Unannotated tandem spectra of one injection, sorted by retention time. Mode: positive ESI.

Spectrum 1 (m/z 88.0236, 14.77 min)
m/z:76.9998 | h:14; m/z:78.0011 | h:29; m/z:86.0065 | h:100.

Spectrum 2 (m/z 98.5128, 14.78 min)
m/z:77.9997 | h:5; m/z:86.0014 | h:2; m/z:87.0045 | h:70; m/z:87.0892 | h:2; m/z:89.0031 | h:2; m/z:90.9498 | h:6; m/z:95.0112 | h:4; m/z:96.0102 | h:100; m/z:97.0105 | h:6.

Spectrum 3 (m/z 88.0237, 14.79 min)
m/z:77.9987 | h:100; m/z:78.0534 | h:13; m/z:82.9977 | h:11; m/z:86.0063 | h:71; m/z:88.0251 | h:12.

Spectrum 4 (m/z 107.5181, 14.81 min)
m/z:86.0074 | h:100; m/z:87.0051 | h:52; m/z:90.9482 | h:14; m/z:95.0130 | h:68; m/z:96.0091 | h:40; m/z:103.0120 | h:17; m/z:104.0175 | h:18.

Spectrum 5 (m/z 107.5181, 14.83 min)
m/z:77.0021 | h:18; m/z:77.0661 | h:13; m/z:85.9429 | h:9; m/z:86.0071 | h:100; m/z:87.0054 | h:45; m/z:90.9491 | h:8; m/z:93.0195 | h:7; m/z:95.0115 | h:82; m/z:96.0104 | h:32; m/z:97.9552 | h:8; m/z:97.9672 | h:9; m/z:98.0173 | h:42; m/z:98.9646 | h:5; m/z:104.0225 | h:9; m/z:106.0161 | h:8.

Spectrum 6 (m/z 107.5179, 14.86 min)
m/z:85.9264 | h:16; m/z:86.0081 | h:100; m/z:87.0037 | h:49; m/z:93.0260 | h:19; m/z:95.0107 | h:56; m/z:96.0118 | h:39; m/z:97.9281 | h:10; m/z:104.0200 | h:16.

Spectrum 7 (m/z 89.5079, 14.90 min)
m/z:77.0063 | h:2; m/z:77.9974 | h:4; m/z:86.0063 | h:7; m/z:87.0049 | h:100.

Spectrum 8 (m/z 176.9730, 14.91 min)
m/z:84.9593 | h:14; m/z:118.9641 | h:14; m/z:122.0252 | h:11; m/z:125.9600 | h:12; m/z:128.9500 | h:17; m/z:132.9560 | h:9; m/z:135.9428 | h:23; m/z:138.9823 | h:11; m/z:145.0572 | h:10; m/z:149.9948 | h:11; m/z:150.9754 | h:11; m/z:153.9395 | h:13; m/z:153.9847 | h:18; m/z:155.9800 | h:12; m/z:157.9984 | h:17; m/z:158.9553 | h:23; m/z:159.9591 | h:10; m/z:162.9740 | h:10; m/z:165.0082 | h:12; m/z:167.0270 | h:12; m/z:170.9608 | h:12; m/z:176.9730 | h:100.

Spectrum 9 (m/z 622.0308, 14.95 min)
m/z:242.9286 | h:4; m/z:243.9415 | h:4; m/z:245.9321 | h:7; m/z:245.9617 | h:4; m/z:267.9386 | h:4; m/z:268.9291 | h:4; m/z:269.9361 | h:4; m/z:274.9336 | h:5; m/z:287.9504 | h:4; m/z:290.9313 | h:5; m/z:291.9425 | h:4; m/z:292.9404 | h:4; m/z:309.9520 | h:4; m/z:331.9567 | h:11; m/z:349.9672 | h:6; m/z:351.9586 | h:10; m/z:413.9821 | h:4; m/z:415.9821 | h:7; m/z:455.9894 | h:4; m/z:488.3898 | h:4; m/z:521.4457 | h:4; m/z:622.0331 | h:100.

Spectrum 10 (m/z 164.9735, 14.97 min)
m/z:80.9454 | h:15; m/z:84.9613 | h:100; m/z:96.9723 | h:11; m/z:119.9677 | h:5; m/z:120.9889 | h:19; m/z:125.9872 | h:23; m/z:130.9693 | h:7; m/z:142.9676 | h:16; m/z:153.9596 | h:31; m/z:163.0392 | h:9.

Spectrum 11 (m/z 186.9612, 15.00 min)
m/z:84.9585 | h:16; m/z:90.9527 | h:13; m/z:97.9714 | h:15; m/z:105.9362 | h:14; m/z:108.9606 | h:21; m/z:114.9722 | h:25; m/z:116.9719 | h:14; m/z:117.9791 | h:30; m/z:118.9410 | h:23; m/z:119.9490 | h:13; m/z:126.9717 | h:11; m/z:127.9795 | h:12; m/z:128.9515 | h:32; m/z:139.9885 | h:15; m/z:145.9312 | h:16; m/z:146.9615 | h:16; m/z:153.9568 | h:26; m/z:159.9695 | h:16; m/z:161.9729 | h:20; m/z:163.9424 | h:60; m/z:163.9730 | h:12; m/z:181.9519 | h:100.

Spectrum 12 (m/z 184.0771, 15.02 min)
m/z:97.9691 | h:64; m/z:98.9731 | h:8; m/z:112.9783 | h:11; m/z:113.9644 | h:68; m/z:115.9774 | h:8; m/z:116.9495 | h:14; m/z:116.9724 | h:15; m/z:117.9804 | h:25; m/z:118.9441 | h:10; m/z:127.9816 | h:7; m/z:128.9483 | h:10; m/z:131.9750 | h:54; m/z:135.9492 | h:8; m/z:136.9570 | h:7; m/z:140.9626 | h:11; m/z:141.9596 | h:50; m/z:153.9695 | h:8; m/z:159.9716 | h:100; m/z:163.9426 | h:14; m/z:177.9813 | h:10; m/z:181.9514 | h:31; m/z:184.0751 | h:19.

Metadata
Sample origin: Mus musculus
Mass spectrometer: Bruker impact HD (Q-TOF)
This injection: time: embryonic day 17.5; material: fetal brain
Title: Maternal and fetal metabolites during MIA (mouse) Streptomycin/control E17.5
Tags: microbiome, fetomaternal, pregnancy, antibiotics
